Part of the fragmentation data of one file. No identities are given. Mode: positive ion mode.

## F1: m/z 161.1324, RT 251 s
Mass Abundance
161.1324 999

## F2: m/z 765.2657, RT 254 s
Mass Abundance
146.0814 39
437.3422 36
455.3529 52
466.2657 999
467.2687 238
468.2710 48
471.2206 251
472.2240 61
487.1945 24
494.2967 26

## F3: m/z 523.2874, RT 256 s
Mass Abundance
140.0681 119
141.9585 71
166.0862 44
179.1428 50
182.9851 82
184.9854 62
295.1021 56
321.1806 163
323.1849 56
341.1953 175
343.1624 57
359.2056 86
364.1961 95
366.2384 68
377.2166 108
393.1880 242
394.1912 48
394.2432 145
399.1986 486
400.2020 97
416.2640 74
422.2746 79
466.2645 999
467.2676 225
471.2196 266
472.2230 66
494.2959 53
523.2875 95

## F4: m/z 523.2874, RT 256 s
Mass Abundance
77.0659 46
78.9970 37
96.8596 67
207.0009 41
309.1589 48
369.1530 410
370.2967 47
424.0786 45
523.2896 999

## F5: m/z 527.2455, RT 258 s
Mass Abundance
146.0807 37
221.1892 32
295.1013 27
437.3400 28
455.3506 34
466.2635 999
467.2665 230
468.2687 47
469.2412 22
471.2183 212
472.2218 50
487.2517 62
527.2445 106

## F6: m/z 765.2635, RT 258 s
Mass Abundance
146.0808 30
221.1893 24
295.1016 27
437.3403 32
455.3509 45
466.2638 999
467.2668 238
468.2691 48
471.2186 230
472.2220 51
487.2518 38
527.2449 70

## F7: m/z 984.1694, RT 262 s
Mass Abundance
301.9597 70
365.1690 68
724.4915 79
898.9377 77
977.1721 143
977.4413 103
979.4171 97
979.9200 157
980.1697 124
984.1771 999

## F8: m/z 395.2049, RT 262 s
Mass Abundance
96.8618 9
203.0534 29
395.2058 999

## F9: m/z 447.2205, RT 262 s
Mass Abundance
56.0739 17
72.9260 42
96.8624 74
112.1390 17
147.0100 17
271.0602 77
315.1813 19
414.8986 17
447.2214 999

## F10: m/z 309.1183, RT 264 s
Mass Abundance
188.0920 887
279.1079 587
293.1235 999
309.1183 785

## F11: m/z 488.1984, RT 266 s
Mass Abundance
144.1026 110
280.2284 999
281.2316 185

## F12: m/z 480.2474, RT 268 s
Mass Abundance
144.1026 106
280.2285 999
281.2318 178

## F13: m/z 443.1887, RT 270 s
Mass Abundance
144.1017 114
266.2111 80
280.2268 999
281.2299 183

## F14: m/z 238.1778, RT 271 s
Mass Abundance
96.8580 48
96.8634 94
182.8725 43
238.1783 999

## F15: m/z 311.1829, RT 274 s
Mass Abundance
82.9797 13
96.8636 19
127.1278 11
289.0906 13
311.1834 999

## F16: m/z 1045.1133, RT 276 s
Mass Abundance
256.1457 415
266.1520 119
284.1418 386
581.2271 126
990.4410 232
996.4234 142
1002.1064 148
1006.1035 333
1006.4307 292
1008.1102 232
1024.1302 149
1035.4567 575
1035.7905 487
1036.1305 521
1038.7719 219
1039.4556 263
1045.1155 999

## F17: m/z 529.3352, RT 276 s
Mass Abundance
127.0392 50
130.0864 69
139.9879 33
140.0681 52
141.9587 42
144.1019 130
167.1067 138
171.1492 39
182.9852 66
184.9856 54
255.1743 58
266.2115 438
267.2148 79
273.1848 182
274.1881 33
280.2271 999
281.2304 182
282.2065 57
291.1953 206
292.1986 43
293.1229 31
296.2219 31
309.1178 29
437.3415 70
455.3521 119
456.3555 38
479.0822 56
529.3349 66

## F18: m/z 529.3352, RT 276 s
Mass Abundance
96.8587 59
96.8640 49
221.1043 38
225.7835 39
333.1953 44
349.2733 132
529.3367 999

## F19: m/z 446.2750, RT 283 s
Mass Abundance
96.8602 760
115.9044 154
161.1327 181
185.1331 157
221.1539 999
393.6653 120

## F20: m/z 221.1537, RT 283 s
Mass Abundance
221.1537 999

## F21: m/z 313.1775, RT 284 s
Mass Abundance
96.0494 47
96.8622 112
115.0626 47
132.0681 53
249.1126 52
252.1497 63
255.1364 243
270.1615 138
313.1785 999

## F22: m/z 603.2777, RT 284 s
Mass Abundance
50.0657 7
56.0878 7
67.0276 18
67.0316 46
96.8627 14
145.0692 8
163.0470 8
324.9592 8
441.7268 8
603.2791 999

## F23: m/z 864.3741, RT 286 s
Mass Abundance
256.1459 716
284.1408 942
408.1523 310
413.1864 999
414.1849 484
550.9122 312
586.3639 324

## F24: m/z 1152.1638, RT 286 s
Mass Abundance
240.1004 5
256.1458 37
276.1727 6
284.1416 44
285.1444 6
316.1323 8
413.1845 32
414.1886 7
526.2678 8
1097.4854 7
1112.1534 9
1112.4950 7
1112.8240 5
1114.1501 8
1114.4763 6
1137.1700 7
1137.4976 5
1142.5117 34
1142.8452 32
1143.1672 16
1145.8403 30
1146.1732 34
1146.5039 27
1146.8169 11
1152.1775 999

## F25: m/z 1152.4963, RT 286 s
Mass Abundance
242.1898 6
256.1456 23
257.1514 5
284.1407 30
299.1041 6
316.1285 7
413.1857 23
414.1896 6
526.2690 9
701.7474 6
914.0613 5
1097.8224 7
1098.1582 7
1112.4908 14
1114.4684 6
1127.8175 7
1140.1384 8
1142.8374 24
1143.1768 22
1143.4982 31
1146.1769 33
1146.4856 38
1146.8379 25
1147.1649 11
1147.4958 7
1147.8181 8
1152.5056 999

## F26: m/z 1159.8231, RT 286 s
Mass Abundance
256.1459 41
284.1404 47
397.7288 14
413.1836 34
1138.8253 15
1153.5098 19
1153.8221 25
1159.8383 999

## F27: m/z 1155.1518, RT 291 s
Mass Abundance
1154.4836 537
1154.8180 885
1155.1519 999
1155.4856 871

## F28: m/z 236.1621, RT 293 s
Mass Abundance
88.9347 29
96.8587 63
96.8647 54
184.0833 32
236.1627 999

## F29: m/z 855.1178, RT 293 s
Mass Abundance
245.1295 706
277.1216 279
374.1714 999
826.5910 280
847.8702 423
848.1234 479
850.6315 244
850.8718 247

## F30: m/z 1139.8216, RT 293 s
Mass Abundance
1139.1542 479
1139.4879 879
1139.8217 999
1140.1549 819
